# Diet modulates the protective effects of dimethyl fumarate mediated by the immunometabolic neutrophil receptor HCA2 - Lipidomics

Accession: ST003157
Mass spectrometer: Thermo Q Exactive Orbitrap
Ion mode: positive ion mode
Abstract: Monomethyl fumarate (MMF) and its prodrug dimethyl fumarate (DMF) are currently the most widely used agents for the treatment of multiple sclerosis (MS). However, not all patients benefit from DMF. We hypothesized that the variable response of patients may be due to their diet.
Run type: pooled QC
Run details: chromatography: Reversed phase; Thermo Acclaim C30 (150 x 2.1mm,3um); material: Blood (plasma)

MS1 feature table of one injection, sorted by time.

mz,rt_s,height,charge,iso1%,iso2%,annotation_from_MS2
1594.176,681,5.7e7,1,110,-,
1554.148,681,4.2e7,1,98,50,
627.535,681,2.5e7,1,41,-,
1594.676,681,1.7e7,1,72,-,
768.556,684,6.7e7,1,47,12,
808.582,687,1.3e8,1,49,-,
876.570,691,1.8e7,1,50,15,
848.617,691,1.4e7,1,57,17,C49H87NO8P+
796.621,700,5.4e7,1,49,13,
822.637,700,3.2e7,1,51,-,PC O-40:5; C48H88NO7P [M+H]+
858.597,704,6.5e7,1,52,16,
744.555,704,4.4e7,1,47,12,
603.535,704,2.0e7,1,43,-,
862.631,704,2.0e7,1,59,18,C50H88NO8P [M+H]+
1622.208,704,1.6e7,1,99,-,
744.590,704,1.3e7,1,43,-,
812.617,707,1.2e9,1,51,14,C46H87NO8P+
836.616,707,9.5e8,1,53,17,
774.602,707,1.0e8,1,47,13,
1648.224,707,5.6e7,1,92,48,
1624.225,707,3.4e7,1,99,54,
820.621,707,2.6e7,1,49,-,PC O-40:6; C48H86NO7P [M+H]+
1670.207,707,1.9e7,1,124,-,
1598.210,707,1.3e7,1,89,43,
1646.206,711,1.9e7,1,96,-,
834.598,714,8.1e7,1,54,-,C46H86NNaO8P+
776.560,714,2.5e7,1,52,15,
794.607,717,2.3e7,1,52,-,C46H84NO7P [M+H]+
902.586,717,1.3e7,1,52,16,
720.591,720,5.9e7,1,46,11,C40H83NO7P+
746.607,723,1.5e8,1,46,12,
824.617,726,5.8e7,1,54,17,C47H86NO8P [M+H]+
768.589,726,2.0e7,1,44,-,
589.481,736,1.3e7,1,38,9,
665.512,739,2.9e7,1,45,11,
778.576,739,1.4e7,1,51,13,C45H81NO7P+
822.598,745,3.2e7,1,49,-,C45H86NNaO8P+
818.603,745,1.6e7,1,50,-,
800.617,748,1.9e8,1,51,14,C45H86NO8P [M+H]+
838.631,748,1.4e8,1,55,16,
796.623,748,9.4e7,1,49,14,
1482.905,748,4.4e7,1,84,37,
752.560,748,2.6e7,1,45,13,
860.613,748,2.2e7,1,52,-,
1499.931,748,2.1e7,1,83,39,
1504.886,748,1.8e7,1,88,38,
812.617,751,5.7e8,1,51,-,C46H87NO8P+
834.598,755,9.0e7,1,53,-,C46H86NNaO8P+
758.222,755,6.9e7,1,74,58,
605.475,758,1.5e7,1,39,9,C35H66O6 [M+Na]+
785.654,760,4.4e7,1,50,12,SM 40:2;O2; C45H89N2O6P [M+H]+
1456.889,764,3.0e7,1,80,40,
1478.870,764,1.3e7,1,74,38,
762.601,767,2.4e8,1,48,13,C42H85NO8P+
784.583,767,3.6e7,1,47,-,C42H84NNaO8P+
759.638,767,3.1e7,1,46,13,SM 38:1;O2; C43H87N2O6P [M+H]+
615.496,767,2.9e7,1,42,10,
1403.105,767,1.4e7,1,89,-,
1473.915,767,1.4e7,1,77,37,
575.503,767,1.2e7,1,38,-,
772.622,770,3.9e7,1,48,13,PC O-36:2; C44H86NO7P [M+H]+
810.597,774,1.7e8,1,51,-,C44H86NNaO8P+
636.556,774,2.0e7,1,39,8,
601.518,774,1.9e7,1,37,10,
1429.120,774,1.3e7,1,90,48,
788.617,778,2.9e9,1,48,13,C44H86NO8P [M+H]+
1576.225,778,2.2e8,1,96,51,
1598.206,778,7.2e7,1,98,55,
1598.709,778,1.6e7,1,81,26,
1204.402,778,1.3e7,2,155,-,
811.667,781,2.2e8,1,56,15,C47H92N2O6P+
833.650,784,2.3e7,1,55,13,C47H91N2O6P [M+Na]+
878.586,787,2.1e7,1,50,14,
814.632,800,1.5e8,1,50,14,C46H88NO8P [M+H]+
785.655,800,4.3e7,1,48,13,C45H90N2O6P+
838.631,800,3.6e7,1,50,21,
836.614,800,3.4e7,1,50,-,
610.540,803,4.5e7,1,39,8,
799.671,832,2.7e7,1,51,14,C46H92N2O6P+
1470.908,835,1.4e7,1,80,38,
802.633,857,2.4e7,1,47,13,C45H89NO8P+
832.241,861,2.7e7,1,80,70,
553.458,867,4.2e7,1,36,8,
548.504,870,2.5e8,1,39,8,
475.414,870,5.4e7,1,35,6,
419.351,870,2.4e7,1,32,5,C27H47O3+
617.511,876,6.9e7,1,41,9,
799.668,876,2.5e7,1,51,14,SM 41:2;O2; C46H91N2O6P [M+H]+
577.518,876,2.2e7,1,42,9,
628.551,882,1.0e8,1,41,9,TG 34:0; C37H70O6 [M+NH4]+
633.505,882,9.6e7,1,42,9,C37H70NaO6+
643.526,882,5.4e7,1,44,10,
1254.043,882,2.5e7,1,85,-,
603.534,882,2.4e7,1,43,10,C39H72O5 [M+H-H2O]+
638.571,882,1.7e7,1,42,10,DG 36:2; C39H72O5 [M+NH4]+
656.581,882,1.3e7,1,44,-,
1244.022,885,3.5e7,1,81,36,
780.589,888,1.2e7,1,52,-,C45H83NO7P+
813.684,891,1.0e9,1,52,15,C47H93N2O6P [M+H]+
835.664,891,2.1e8,1,54,15,C47H93N2NaO6P+
824.650,891,3.3e7,1,56,21,PC O-40:4; C48H90NO7P [M+H]+
1626.360,891,2.5e7,1,109,61,
903.652,891,1.5e7,1,54,14,
1648.341,894,4.6e7,1,111,57,
1484.918,894,3.1e7,1,79,42,
1501.945,894,1.6e7,1,79,37,
772.274,899,1.5e7,1,79,62,
816.647,902,4.8e7,1,50,15,PC 38:1; C46H90NO8P [M+H]+
790.632,902,4.7e7,1,50,13,PC 36:0; C44H88NO8P [M+H]+
787.670,908,1.8e8,1,50,13,
809.651,908,5.4e7,1,50,13,
800.653,911,1.6e7,1,50,13,
782.607,911,1.3e7,1,52,13,
832.664,917,3.4e7,1,53,16,
792.672,917,1.6e7,1,55,15,
806.650,927,2.3e7,1,50,14,
813.687,933,4.6e7,1,52,30,C47H93N2O6P [M+H]+
647.461,940,2.0e7,1,46,10,
801.686,962,1.1e8,1,51,14,
823.666,962,3.0e7,1,52,14,
846.294,969,1.5e7,1,86,72,
820.663,976,1.4e7,1,53,15,
656.581,983,4.1e8,1,43,11,TG 36:0; C39H74O6 [M+NH4]+
661.536,983,2.1e8,1,43,10,C39H74NaO6+
1300.084,983,2.0e8,1,87,39,
439.377,983,8.9e7,1,31,5,
1295.129,983,2.3e7,1,86,43,C78H152NO12+
677.509,983,1.5e7,1,43,14,
684.611,983,1.2e7,1,48,12,
467.408,985,1.2e7,1,33,-,C29H55O4+
670.611,994,2.7e7,1,47,11,
630.619,994,1.7e7,1,46,10,Cer 42:2;O2; C42H81NO3 [M+H-H2O]+
815.701,1008,2.2e8,1,52,14,C47H96N2O6P+
837.681,1008,7.1e7,1,53,14,
834.679,1017,2.1e7,1,53,16,
658.612,1046,1.3e7,1,45,11,
684.612,1058,6.5e8,1,46,11,TG 38:0; C41H78O6 [M+NH4]+
689.567,1058,2.3e8,1,45,10,C41H78NaO6+
1356.147,1058,2.2e8,1,90,44,
467.408,1058,1.7e8,1,32,6,
439.377,1058,5.5e7,1,31,5,
1351.191,1058,5.4e7,1,91,44,C82H160NO12+
705.541,1058,1.3e7,1,54,17,
710.627,1062,8.8e7,1,48,18,TG 40:1; C43H80O6 [M+NH4]+
715.582,1062,4.0e7,1,46,12,C43H80O6 [M+Na]+
1382.161,1062,3.8e7,1,101,47,
493.424,1062,1.5e7,1,36,-,C31H57O4+
495.440,1062,1.4e7,1,36,8,
521.455,1062,1.2e7,1,37,-,C33H62O5 [M+H-H2O]+
736.644,1071,5.6e7,1,50,13,
741.599,1071,5.4e7,1,49,13,
519.440,1071,1.5e7,1,37,-,
672.626,1079,3.5e7,1,47,11,
632.634,1079,2.3e7,1,48,12,
817.610,1106,4.5e7,1,60,18,
812.655,1106,2.7e7,1,59,18,
795.629,1106,2.1e7,1,60,20,
966.754,1116,1.9e7,1,65,22,C63H96O6 [M+NH4]+
712.644,1121,7.2e8,1,48,13,
738.659,1121,4.9e8,1,51,14,
495.440,1121,1.9e8,1,35,7,
717.599,1121,1.7e8,1,47,11,
521.455,1121,1.4e8,1,37,-,C33H62O5 [M+H-H2O]+
1412.209,1121,1.2e8,1,99,49,
743.614,1121,1.1e8,1,46,14,
1438.224,1121,1.1e8,1,100,49,
467.408,1121,7.8e7,1,31,7,C29H55O4+
439.377,1121,5.3e7,1,33,4,C27H52O5 [M+H-H2O]+
1407.254,1121,4.6e7,1,96,51,C86H168NO12+
1433.269,1121,4.2e7,1,100,46,
1464.240,1121,2.7e7,1,96,55,
840.705,1124,1.2e7,1,56,17,TG 50:6; C53H90O6 [M+NH4]+
764.675,1132,8.5e7,1,52,15,
769.630,1132,4.7e7,1,53,14,
942.753,1134,5.8e7,1,68,23,TG 58:11; C61H96O6 [M+NH4]+
992.769,1134,5.2e7,1,73,26,C65H98O6 [M+NH4]+
947.708,1134,3.0e7,1,67,22,
997.723,1134,2.5e7,1,75,26,
790.690,1134,2.2e7,1,54,21,TG 46:3; C49H88O6 [M+NH4]+
795.645,1134,1.3e7,1,53,15,C49H88O6 [M+Na]+
816.707,1142,9.7e7,1,56,17,
821.662,1142,5.9e7,1,58,17,
968.769,1151,1.3e8,1,71,26,TG 60:12; C63H98O6 [M+NH4]+
918.754,1151,8.8e7,1,64,-,
973.723,1151,6.1e7,1,69,25,
923.708,1151,4.3e7,1,66,22,
892.738,1159,1.9e7,1,61,-,TG 54:8; C57H94O6 [M+NH4]+
873.693,1159,1.6e7,1,61,-,
899.708,1164,6.4e7,1,61,21,
944.769,1166,8.3e8,1,67,24,C61H98O6 [M+NH4]+
894.753,1166,2.3e8,1,63,-,
949.723,1166,1.8e8,1,66,22,
842.722,1166,2.3e7,1,61,-,TG 50:5; C53H92O6 [M+NH4]+
816.706,1166,1.7e7,1,57,-,
1876.456,1166,1.6e7,1,130,96,
623.502,1166,1.4e7,1,49,-,
965.696,1166,1.3e7,1,74,33,
994.784,1172,6.7e7,1,71,-,C65H104NO6+
766.691,1174,5.6e8,1,53,15,TG 44:1; C47H88O6 [M+NH4]+
740.675,1174,5.3e8,1,50,14,
771.645,1174,1.1e8,1,50,14,C47H88O6 [M+Na]+
745.630,1174,1.1e8,1,51,12,
495.440,1174,9.1e7,1,33,6,
1494.287,1174,7.8e7,1,102,54,
549.487,1174,7.5e7,1,39,-,C35H66O5 [M+H-H2O]+
467.408,1174,7.0e7,1,35,6,C29H55O4+
521.455,1174,7.0e7,1,34,-,C33H62O5 [M+H-H2O]+
868.737,1174,6.8e7,1,61,-,
1468.272,1174,5.7e7,1,96,52,
1520.302,1174,4.2e7,1,94,52,
1489.332,1174,3.7e7,1,98,53,
1463.316,1174,2.8e7,1,96,54,
1515.347,1174,1.8e7,1,108,59,
523.471,1177,8.9e7,1,37,9,
1546.318,1179,2.1e7,1,101,54,
920.769,1182,5.9e8,1,65,23,TG 56:8; C59H98O6 [M+NH4]+
818.722,1182,2.9e8,1,57,17,
792.706,1182,2.2e8,1,53,15,
925.724,1182,1.0e8,1,65,23,
823.677,1182,5.9e7,1,57,16,
797.661,1182,4.5e7,1,58,15,
519.440,1182,2.2e7,1,41,-,
970.785,1185,2.8e8,1,69,-,C63H104NO6+
975.739,1185,4.8e7,1,67,-,
844.738,1188,2.3e8,1,56,17,
849.693,1188,4.8e7,1,57,19,
547.471,1188,1.6e7,1,36,-,
875.709,1190,7.8e7,1,62,-,
573.487,1190,2.1e7,1,38,-,
896.770,1196,1.5e9,1,62,20,TG 54:6; C57H98O6 [M+NH4]+
901.724,1196,2.1e8,1,60,21,
599.503,1196,1.0e8,1,41,-,
1780.458,1196,4.4e7,1,115,72,
879.744,1196,3.7e7,1,61,24,
1775.504,1196,2.6e7,-,-,-,
1754.443,1196,1.5e7,1,104,70,
996.800,1199,4.2e7,1,67,-,C65H106NO6+
1022.816,1199,1.5e7,1,80,-,
946.785,1201,9.0e8,1,67,-,
870.755,1201,4.2e8,1,61,-,
951.740,1201,1.0e8,1,69,-,
1804.459,1201,1.6e7,1,127,95,
1830.474,1201,1.6e7,1,129,80,
625.519,1201,1.4e7,-,-,-,
597.487,1201,1.4e7,1,45,-,
853.728,1201,1.3e7,1,65,-,
998.816,1209,5.4e7,1,78,-,C65H108NO6+
858.755,1209,3.8e7,1,60,19,
884.770,1209,2.8e7,1,62,-,
972.801,1212,2.2e8,1,67,-,TG 60:10; C63H102O6 [M+NH4]+
927.740,1212,1.0e8,1,68,-,
977.755,1212,1.6e7,1,77,-,
1807.477,1212,1.3e7,-,-,-,
922.785,1215,1.3e9,1,66,-,
794.723,1215,7.7e8,1,54,16,
820.739,1215,6.1e8,1,55,18,
768.707,1215,4.0e8,1,53,14,
521.456,1215,9.1e7,1,37,-,
495.440,1215,8.8e7,1,33,8,
549.488,1215,7.6e7,1,40,-,C35H65O4+
799.678,1215,7.1e7,1,54,14,
825.694,1215,5.2e7,1,55,16,C51H94O6 [M+Na]+
523.472,1215,5.1e7,1,32,10,
773.663,1215,4.0e7,1,57,-,
1576.366,1215,3.1e7,-,-,-,
1572.416,1215,3.0e7,1,53,19,
578.522,1215,2.6e7,1,22,-,
1597.428,1215,2.4e7,1,113,58,
1602.382,1215,2.4e7,1,115,62,
1704.426,1215,2.3e7,1,116,102,
1678.413,1215,2.0e7,1,119,108,
1699.475,1215,2.0e7,1,115,-,
623.503,1215,1.9e7,1,40,-,
905.760,1215,1.9e7,-,-,-,C59H100O6 [M+H]+
1673.460,1215,1.7e7,1,116,-,
1725.490,1215,1.2e7,1,120,-,
846.755,1218,1.0e9,1,58,19,TG 50:3; C53H96O6 [M+NH4]+
851.709,1218,8.6e7,1,54,18,C53H96O6 [M+Na]+
547.472,1218,4.2e7,1,37,-,C35H64O5 [M+H-H2O]+
551.504,1218,3.6e7,1,41,11,
1649.458,1218,2.4e7,1,103,56,
1623.444,1218,2.3e7,1,116,62,
1628.399,1218,2.3e7,1,118,70,
1654.413,1218,2.2e7,1,115,64,
1757.461,1218,1.4e7,-,-,-,
1751.507,1218,1.2e7,1,113,-,
573.488,1220,5.4e7,1,38,-,
898.786,1223,2.9e9,1,62,22,
575.503,1223,2.1e8,1,40,-,C37H67O4+
599.503,1223,1.8e8,1,43,-,
601.519,1223,1.7e8,1,42,-,C39H70O5 [M+H-H2O]+
903.740,1223,1.4e8,1,65,-,C57H100O6 [M+Na]+
1753.521,1223,8.9e7,1,122,85,
1727.506,1223,6.8e7,1,125,74,
1758.475,1223,6.1e7,1,113,74,
1732.461,1223,5.0e7,1,106,64,
881.759,1223,4.7e7,1,63,-,
872.771,1226,3.1e9,1,61,20,
948.801,1226,4.5e8,1,68,-,
877.726,1226,1.5e8,1,63,-,
855.745,1226,6.9e7,1,57,17,
1779.535,1226,4.5e7,1,115,69,
1784.490,1226,3.0e7,1,103,69,
1803.538,1226,1.8e7,1,132,-,
1808.486,1226,1.4e7,1,110,-,
1777.521,1226,1.2e7,1,127,-,
974.815,1228,8.4e7,1,69,-,C63H108NO6+
953.756,1228,3.1e7,1,56,-,
910.785,1228,1.8e7,1,61,-,C58H104NO6+
1783.473,1228,1.4e7,-,-,-,
808.739,1231,2.0e7,1,52,-,
860.771,1234,1.1e8,1,63,21,TG 51:3; C54H98O6 [M+NH4]+
1000.832,1234,3.7e7,1,75,-,TG 62:10; C65H106O6 [M+NH4]+
865.727,1234,1.6e7,1,51,-,
924.801,1237,1.1e9,1,64,-,
929.756,1237,1.2e8,1,67,-,
886.786,1237,7.6e7,1,65,21,TG 53:4; C56H100O6 [M+NH4]+
1810.504,1237,2.5e7,1,117,74,
955.771,1237,2.5e7,1,56,-,C61H104O6 [M+Na]+
625.519,1237,2.1e7,1,49,-,
1805.548,1237,1.9e7,1,118,85,
1836.519,1237,1.3e7,1,137,84,
834.754,1240,8.2e7,1,58,16,TG 49:2; C52H96O6 [M+NH4]+
976.832,1240,6.6e7,1,69,-,
912.800,1240,1.8e7,1,77,-,TG 55:5; C58H102O6 [M+NH4]+
1716.508,1240,1.5e7,1,68,67,
848.771,1242,1.9e9,1,60,19,TG 50:2; C53H98O6 [M+NH4]+
829.799,1242,8.7e8,1,55,-,
822.755,1242,8.2e8,1,57,18,
950.816,1242,2.3e8,1,66,-,
549.488,1242,1.9e8,1,40,-,C35H65O4+
570.547,1242,1.5e8,-,-,-,
523.472,1242,9.8e7,1,34,8,
853.725,1242,8.9e7,1,56,19,
1661.542,1242,5.1e7,-,-,-,
1653.492,1242,5.0e7,1,117,69,
827.710,1242,4.1e7,1,58,25,
1684.459,1242,3.9e7,1,111,49,
1658.444,1242,2.9e7,1,112,-,
832.809,1242,2.9e7,-,-,-,
1665.489,1242,2.9e7,-,-,-,
1627.474,1242,2.1e7,-,-,-,
1756.542,1242,2.0e7,-,-,-,
1691.505,1242,1.6e7,1,107,-,
1729.520,1242,1.5e7,1,128,-,
1632.432,1242,1.2e7,-,-,-,
575.503,1245,3.2e8,1,40,-,
577.519,1245,2.6e8,1,46,9,
1731.538,1245,1.9e8,1,125,72,
796.739,1245,1.2e8,1,57,15,TG 46:0; C49H94O6 [M+NH4]+
1705.523,1245,1.2e8,1,108,72,
1679.506,1245,6.4e7,1,123,70,
1686.559,1245,3.2e7,1,127,75,
1782.555,1245,1.8e7,-,-,-,
1808.572,1245,1.4e7,1,79,-,
874.787,1248,4.8e9,1,61,19,
900.801,1248,2.4e9,1,64,-,
601.519,1248,3.7e8,1,42,-,C39H70O5 [M+H-H2O]+
879.741,1248,1.7e8,1,64,-,
1757.553,1248,1.3e8,1,106,69,
1736.491,1248,6.8e7,1,123,81,
1762.505,1248,5.3e7,1,119,73,
551.504,1248,4.7e7,1,35,-,
857.760,1248,4.0e7,1,62,23,
1710.474,1248,3.9e7,1,132,74,
1783.567,1248,3.9e7,1,96,62,
875.879,1248,1.4e7,-,-,-,
884.780,1248,1.4e7,-,-,-,
1788.521,1250,2.3e7,1,109,77,
905.756,1253,1.1e8,1,63,-,
599.503,1253,1.4e7,-,-,-,
926.817,1256,6.4e8,1,66,-,TG 56:5; C59H104O6 [M+NH4]+
862.787,1256,1.4e8,1,61,18,
836.771,1256,4.8e7,1,60,-,TG 49:1; C52H98O6 [M+NH4]+
688.603,1256,2.6e7,1,52,-,CE 20:5; C47H74O2 [M+NH4]+
627.535,1256,1.6e7,1,51,-,
1814.533,1256,1.2e7,1,106,65,
563.503,1256,1.2e7,-,-,-,C36H67O4+
952.832,1258,2.5e8,1,67,-,TG 58:6; C61H106O6 [M+NH4]+
888.802,1258,1.4e8,1,63,21,
978.848,1258,6.9e7,1,70,25,TG 60:7; C63H108O6 [M+NH4]+
931.772,1258,6.7e7,1,64,-,
914.817,1258,4.7e7,1,64,-,TG 55:4; C58H104O6 [M+NH4]+
957.788,1258,3.4e7,1,66,23,
810.755,1258,1.5e7,1,55,-,
714.619,1261,1.2e9,1,54,14,
719.574,1261,2.0e8,-,-,-,
697.592,1261,3.1e7,1,55,-,
1573.387,1264,2.7e7,-,-,-,
1575.393,1264,2.0e7,1,37,-,
1578.342,1264,1.3e7,1,138,61,
876.876,1264,1.2e7,-,-,-,
876.803,1267,5.2e9,1,60,20,
902.817,1267,1.8e9,1,64,22,
850.787,1267,1.2e9,1,60,18,
577.519,1267,6.7e8,1,40,9,
603.535,1267,4.6e8,1,42,10,C39H72O5 [M+H-H2O]+
881.757,1267,2.4e8,1,60,18,
1735.570,1267,1.2e8,1,127,80,
551.504,1267,1.0e8,1,38,11,C35H67O4+
